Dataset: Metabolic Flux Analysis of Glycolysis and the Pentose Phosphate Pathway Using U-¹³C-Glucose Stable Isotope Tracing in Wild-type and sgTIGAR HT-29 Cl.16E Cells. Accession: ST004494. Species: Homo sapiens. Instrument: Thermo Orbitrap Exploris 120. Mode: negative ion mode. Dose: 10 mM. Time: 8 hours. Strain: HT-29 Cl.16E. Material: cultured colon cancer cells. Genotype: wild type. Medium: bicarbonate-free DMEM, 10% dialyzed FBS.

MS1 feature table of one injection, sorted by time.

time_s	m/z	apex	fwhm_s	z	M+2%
282	71.025	2.3e5	3	-	-
282	430.222	2.1e5	3	-	-
282	428.109	2.0e5	2	-	-
282	574.105	2.0e5	2	-	-
282	78.958	1.9e5	3	-	-
282	388.149	1.0e6	2	1	13
282	78.959	6.5e5	3	-	-
282	116.046	6.4e5	2	-	-
282	228.064	6.2e5	2	1	-
282	168.043	5.1e5	3	-	-
282	92.034	3.6e5	8	-	-
282	784.150	3.3e5	4	-	-
282	656.108	2.6e5	3	-	-
282	136.052	2.6e5	3	-	-
282	830.322	2.5e5	2	1	-
282	912.325	2.5e5	2	-	-
282	901.231	1.9e5	3	1	-
282	245.076	7.2e5	2	-	-
282	203.087	6.8e5	3	-	-
282	192.023	6.3e5	1	-	-
282	112.052	5.7e5	10	-	-
282	299.102	4.1e5	3	-	-
282	209.155	3.8e5	5	-	-
282	84.045	3.6e5	3	-	-
282	248.086	2.5e5	2	-	-
282	191.019	1.9e5	1	-	-
282	259.074	1.7e6	2	-	-
282	260.077	1.6e6	2	-	-
282	202.079	1.3e6	4	1	-
282	72.009	1.2e6	2	1	-
282	359.159	2.6e5	2	-	-
282	246.079	2.6e5	2	-	-
283	361.138	1.2e6	2	1	18
283	424.579	8.8e5	5	-	-
283	427.087	5.9e5	5	2	-
283	184.059	5.1e5	3	-	-
283	364.148	4.6e5	2	-	-
283	275.097	2.3e5	3	-	-
283	264.091	2.0e5	2	-	-
283	281.087	1.5e6	3	-	-
283	282.090	5.6e5	3	-	-
283	284.097	4.8e5	2	-	-
283	283.094	2.2e5	3	-	-
283	485.203	2.1e5	3	-	-
283	235.073	1.8e6	2	-	-
283	72.009	1.1e6	2	1	-
283	237.080	9.8e5	2	-	-
283	236.077	8.2e5	2	-	-
283	167.066	2.0e5	2	-	-
283	144.028	2.8e5	4	-	-
283	461.202	2.5e5	2	-	-
284	458.192	6.4e5	2	1	20
284	446.152	5.2e5	3	1	18
284	187.042	3.8e5	5	-	-
284	425.081	2.7e5	5	2	-
284	253.144	1.9e5	5	-	-
284	192.023	1.4e6	2	-	-
284	190.016	1.2e6	3	-	-
284	116.929	6.4e5	2	-	-
284	179.056	3.7e5	4	-	-
284	377.086	2.1e5	3	-	-
284	191.020	5.9e5	3	-	-
284	404.105	5.1e5	6	-	-
284	350.044	3.0e5	4	1	-
284	353.149	1.9e5	4	-	-
284	416.145	4.6e5	7	-	-
284	520.188	4.2e5	3	1	22
285	186.038	1.2e6	4	-	-
285	223.028	3.7e5	37	-	-
285	116.929	6.9e5	4	-	-
285	194.906	3.3e5	3	-	-
285	432.048	3.0e5	4	1	20
285	475.167	2.3e5	3	1	-
285	514.051	1.9e5	4	1	22
286	146.966	1.7e6	4	-	-
286	415.146	7.1e5	3	-	-
286	192.023	5.7e5	2	-	-
286	90.019	4.0e5	2	-	-
286	143.991	3.2e5	2	-	-
286	478.141	9.6e5	4	1	-
286	87.009	7.5e5	1	-	-
286	112.052	5.0e5	5	-	-
286	451.122	2.2e5	3	-	-
287	177.040	2.9e5	2	-	-
287	112.986	2.5e5	22	-	-
287	318.132	3.4e5	2	-	-
287	177.069	2.2e5	2	-	-
287	308.099	1.8e6	2	1	-
287	90.019	1.2e6	2	-	-
287	311.109	1.2e6	2	1	-
287	201.025	1.0e6	1	-	-
287	165.040	8.6e5	3	-	-
287	159.030	7.8e5	1	-	-
287	286.124	4.1e5	2	-	-
287	71.014	3.2e5	1	-	-
287	162.068	2.7e5	2	-	-
287	301.125	1.9e5	2	-	-
288	118.051	1.4e6	2	1	-
288	106.042	1.2e6	2	-	-
288	76.031	1.1e6	2	-	-
288	317.129	8.5e5	2	-	-
288	85.029	6.8e5	3	-	-
288	367.105	6.4e5	2	1	-
288	137.036	3.6e5	3	-	-
288	284.099	3.2e5	2	-	-
288	129.019	2.6e5	2	-	-
288	133.014	2.4e5	4	-	-
288	696.989	2.1e5	13	1	-
288	103.004	2.0e5	2	-	-
288	72.993	2.0e5	5	-	-
288	117.019	1.1e6	2	-	-
288	91.050	6.2e5	5	-	-
288	89.024	5.7e5	5	-	-
288	101.024	5.7e5	3	-	-
288	551.032	5.2e5	19	1	-
288	203.087	4.8e5	2	-	-
288	185.076	4.3e5	2	-	-
288	739.000	4.2e5	9	1	-
288	97.030	3.1e5	2	-	-
288	427.019	2.8e5	18	-	-
288	328.984	2.6e5	19	-	-
288	113.024	2.2e5	2	-	-
288	590.968	2.2e5	18	-	-
288	290.088	2.1e5	3	-	-
288	222.062	2.0e5	2	-	-
288	359.119	1.2e6	2	1	-
288	177.041	9.8e5	2	1	23
288	202.079	9.3e5	3	1	-
288	125.024	7.7e5	2	-	-
288	99.009	6.0e5	3	-	-
288	656.997	5.8e5	13	1	-
288	410.987	5.4e5	19	1	-
288	574.994	5.0e5	19	1	-
288	345.016	3.6e5	19	1	-
288	73.030	3.2e5	4	-	-
288	509.022	2.9e5	19	-	-
288	614.986	2.6e5	12	-	-
288	193.035	2.6e5	3	-	-
288	83.014	2.3e5	2	-	-
288	75.009	2.2e5	3	-	-
289	387.026	1.1e6	21	-	-
289	672.971	3.0e5	14	1	-
289	821.003	2.9e5	4	1	-
289	754.973	2.3e5	13	-	-
289	492.991	3.8e5	19	-	-
289	469.029	6.6e5	20	-	-
289	633.035	3.9e5	16	1	-
290	261.029	2.6e5	3	-	-
290	278.981	3.5e5	2	-	-
290	116.929	1.6e6	4	-	-
291	88.040	2.2e5	4	-	-
291	117.929	1.9e5	17	-	-
291	194.906	1.2e6	4	-	-
291	112.052	4.8e5	14	-	-
291	134.895	2.6e5	4	-	-
292	116.072	3.7e5	5	-	-
292	92.034	2.0e5	2	-	-
292	143.991	7.5e5	5	-	-
293	91.050	4.6e5	2	-	-
293	419.578	2.1e5	3	-	-
294	116.929	1.1e6	12	-	-
294	194.906	9.9e5	2	-	-
294	91.050	4.6e5	2	-	-
296	194.906	9.3e5	1	-	-
297	119.947	1.9e5	17	-	-
298	116.973	3.9e5	19	-	-
299	89.024	3.5e5	6	-	-
300	292.080	1.7e6	2	1	5
300	168.025	6.4e5	2	-	-
300	374.083	3.2e5	2	-	-
300	314.062	2.4e5	2	-	-
300	166.018	1.9e5	2	1	-
300	286.060	4.9e5	3	1	8
301	378.098	1.9e5	3	1	-
302	74.025	2.4e5	6	-	-
302	89.024	3.7e5	1	-	-
303	143.991	8.2e5	10	-	-
303	194.906	1.1e6	9	-	-
303	179.056	3.1e5	2	-	-
304	143.991	8.4e5	2	-	-
304	265.033	4.4e5	4	-	-
304	134.895	3.9e5	15	-	-
305	78.959	2.0e5	7	-	-
306	85.004	3.0e5	17	-	-
306	185.057	2.7e5	1	-	-
306	154.062	1.1e6	14	-	-
306	91.050	4.4e5	9	-	-
306	152.996	9.9e5	1	-	-
306	542.061	4.5e5	4	-	-
306	168.989	4.3e5	1	-	-
306	103.004	3.7e5	3	-	-
306	158.046	2.5e5	2	-	-
306	502.990	2.1e5	5	-	-
306	114.056	5.4e5	2	-	-
306	185.057	5.1e5	2	1	-
306	400.037	3.1e5	4	-	-
307	112.052	4.8e5	4	-	-
307	130.087	3.4e5	12	1	-
307	187.063	3.2e5	2	-	-
307	536.064	2.8e5	3	-	-
307	272.007	2.7e5	4	-	-
307	779.099	2.5e5	3	1	-
307	116.063	2.1e5	3	-	-
307	152.996	1.8e6	2	1	-
307	925.162	8.4e5	2	1	10
307	429.104	5.2e5	2	1	-
307	697.096	5.0e5	3	1	-
307	903.181	4.9e5	2	1	-
307	89.024	4.5e5	6	-	-
307	236.031	3.7e5	3	-	-
307	852.130	3.4e5	2	-	-
307	704.098	2.5e5	2	-	-
307	78.958	2.3e5	3	-	-
307	881.198	1.9e5	2	-	-
307	688.124	1.8e6	2	1	5
307	217.059	1.6e6	2	1	-
307	78.959	1.1e6	3	-	-
307	201.071	9.1e5	4	1	8
307	615.092	8.3e5	3	1	-
307	770.127	7.0e5	2	1	-
307	378.055	6.7e5	4	1	5
307	313.974	5.2e5	2	1	-
307	666.143	4.2e5	2	1	-
307	195.051	3.7e5	4	-	-
307	215.046	3.7e5	3	-	-
307	473.068	3.5e5	2	1	-
307	467.060	3.2e5	2	-	-
307	555.071	2.6e5	2	-	-
307	631.067	2.2e5	2	-	-
308	533.089	1.1e6	3	1	5
308	202.079	9.2e5	3	1	-
308	114.056	5.5e5	2	-	-
308	203.087	4.4e5	3	-	-
308	435.173	3.3e5	2	1	-
308	171.006	1.9e5	2	-	-
308	568.205	1.4e6	3	1	-
308	146.966	8.8e5	1	-	-
308	460.058	5.0e5	4	1	-
308	168.989	4.7e5	6	-	-
308	556.165	3.1e5	3	1	-
308	771.284	2.8e5	2	1	-
308	580.165	2.6e5	2	1	31
308	297.055	2.3e5	3	-	-
308	116.929	7.7e5	1	-	-
308	179.056	3.3e5	17	-	-
308	88.040	2.8e5	27	-	-
308	443.141	2.8e5	3	1	-
308	324.094	2.7e5	2	1	-
308	74.025	2.7e5	2	-	-
308	688.207	2.4e5	2	-	-
308	607.184	1.2e6	2	1	7
308	154.062	1.1e6	6	-	-
308	92.034	2.3e5	16	-	-
309	416.145	6.9e5	2	-	-
309	624.064	2.4e5	4	1	-
310	116.929	1.0e6	5	-	-
310	469.029	3.3e5	5	-	-
310	116.972	3.3e5	2	-	-
311	410.987	3.4e5	4	1	-
311	345.015	2.4e5	5	-	-
311	328.984	1.9e5	4	-	-
311	574.994	2.9e5	4	1	-
311	551.032	2.4e5	5	-	-
311	492.990	2.2e5	4	-	-
311	195.906	1.9e5	5	1	-
312	305.023	7.5e5	5	-	-
312	387.026	6.1e5	5	1	-
312	223.020	4.8e5	5	1	-
312	656.997	2.5e5	4	1	-
312	143.991	7.6e5	5	-	-
312	116.973	3.7e5	2	-	-
312	194.906	1.2e6	5	-	-
312	447.034	2.2e5	6	-	-
313	514.047	4.1e5	2	1	-
313	596.050	2.5e5	1	-	-
313	607.184	2.0e5	1	-	-
313	432.043	7.5e5	2	-	-
313	352.047	4.9e5	5	1	-
313	160.007	3.5e5	1	-	-
313	434.050	2.6e5	2	-	-
313	413.036	2.1e5	2	-	-
314	350.040	1.4e6	5	-	-
314	681.114	5.2e5	4	-	-
314	216.981	4.3e5	2	-	-
314	701.088	4.2e5	4	1	60
314	410.062	2.3e5	4	-	-
314	723.069	2.1e5	1	-	-
314	661.139	5.4e5	3	-	-
314	203.087	9.8e5	1	-	-
314	351.072	9.5e5	3	-	-
314	679.106	9.4e5	4	-	-
314	638.153	9.0e5	3	-	-
314	332.072	8.3e5	4	-	-
314	334.072	4.7e5	2	-	-
314	988.196	3.8e5	3	-	-
314	197.057	2.5e5	3	-	-
314	673.098	2.3e5	3	-	-
314	653.123	2.2e5	2	-	-
314	653.140	2.1e5	2	-	-
314	305.045	2.0e5	2	-	-
315	406.002	1.9e6	2	-	-
315	160.007	1.7e6	2	-	-
315	325.991	9.1e5	3	-	-
315	346.056	7.9e5	3	1	-
315	210.088	7.1e5	2	1	29
315	309.082	6.0e5	3	-	-
315	277.105	4.8e5	3	1	-
315	333.075	4.1e5	4	1	-
315	615.167	3.9e5	2	-	-
315	228.099	3.1e5	2	-	-
315	130.042	2.9e5	3	-	-
315	115.004	2.7e5	2	-	-
315	1010.177	2.6e5	2	1	-
315	651.116	2.5e5	3	-	-
315	95.025	2.1e5	3	-	-
315	695.080	2.1e5	4	-	-
315	242.078	2.0e5	3	-	-
315	658.156	2.0e5	2	-	-
315	290.073	1.9e6	2	1	-
315	128.035	1.7e6	2	-	-
315	276.102	1.5e6	3	-	-
315	193.026	1.4e6	1	1	28
315	177.034	1.3e6	2	-	-
315	256.085	1.2e6	2	1	-
315	659.132	1.2e6	3	1	-
315	292.079	6.3e5	2	-	-
315	613.160	6.2e5	2	1	-
315	344.032	6.0e5	4	-	-
315	641.164	5.6e5	2	1	30
315	89.024	5.0e5	9	-	-
315	258.092	4.7e5	2	-	-
315	76.520	4.5e5	2	-	-
315	352.076	4.1e5	3	-	-
315	293.083	3.3e5	2	1	-
315	662.141	3.3e5	3	-	-
315	346.039	2.7e5	3	-	-
315	74.024	2.4e5	3	-	-
315	410.015	2.3e5	2	-	-
315	191.020	1.7e6	2	1	-
315	143.046	1.7e6	2	1	13
315	657.124	1.6e6	3	1	-
315	639.156	1.3e6	3	1	-
315	391.093	1.1e6	2	-	-
315	312.086	8.6e5	3	-	-
315	201.071	8.1e5	5	1	19
315	133.014	7.8e5	3	1	-
315	111.009	7.0e5	2	-	-
315	134.895	4.8e5	9	-	-
315	964.208	4.0e5	2	1	105
315	74.025	3.0e5	9	-	-
315	112.012	2.8e5	2	-	-
315	196.036	2.8e5	1	-	-
315	675.105	2.7e5	2	-	-
315	968.220	2.7e5	2	1	81
315	171.041	2.7e5	3	-	-
315	113.015	2.4e5	2	-	-
315	231.045	2.2e5	2	-	-
315	136.024	2.1e5	3	-	-
315	181.053	2.1e5	2	-	-
315	617.173	1.9e5	2	-	-
315	310.102	1.9e5	2	-	-
315	408.008	6.8e5	2	1	-
315	179.046	5.6e5	2	-	-
315	382.122	5.0e5	3	-	-
315	110.985	4.2e5	3	-	-
315	680.109	2.9e5	4	-	-
315	989.198	2.5e5	2	1	96
315	1008.172	2.0e5	3	-	-
316	78.959	1.6e6	3	-	-
316	203.087	1.0e6	2	-	-
316	135.021	3.7e5	3	-	-
316	986.189	2.7e5	3	-	-
316	407.003	2.4e5	3	-	-
316	682.116	2.4e5	4	-	-
316	203.023	3.6e5	32	-	-
316	683.120	3.0e5	4	-	-
316	187.025	2.2e5	2	-	-
316	376.101	1.9e5	2	-	-
316	669.134	8.0e5	3	1	-
316	154.062	6.3e5	1	-	-
316	99.045	4.6e5	2	-	-
316	167.066	4.6e5	2	-	-
316	165.059	3.5e5	2	-	-
316	267.072	3.2e5	5	-	-
316	366.014	2.8e5	3	-	-
316	161.046	1.5e6	2	1	11
316	664.118	8.7e5	2	1	-
316	112.052	5.1e5	12	-	-
316	674.151	5.1e5	3	1	-
316	527.000	4.2e5	22	-	-
316	521.983	4.1e5	22	-	-
316	92.034	2.2e5	4	-	-
316	101.024	1.9e5	3	-	-
317	217.003	5.2e5	47	1	-
317	514.047	3.8e5	2	-	-
317	596.050	2.0e5	2	1	-
317	116.929	8.8e5	2	-	-
318	146.966	1.4e6	3	-	-
318	134.895	4.0e5	1	-	-
318	194.906	8.7e5	4	-	-
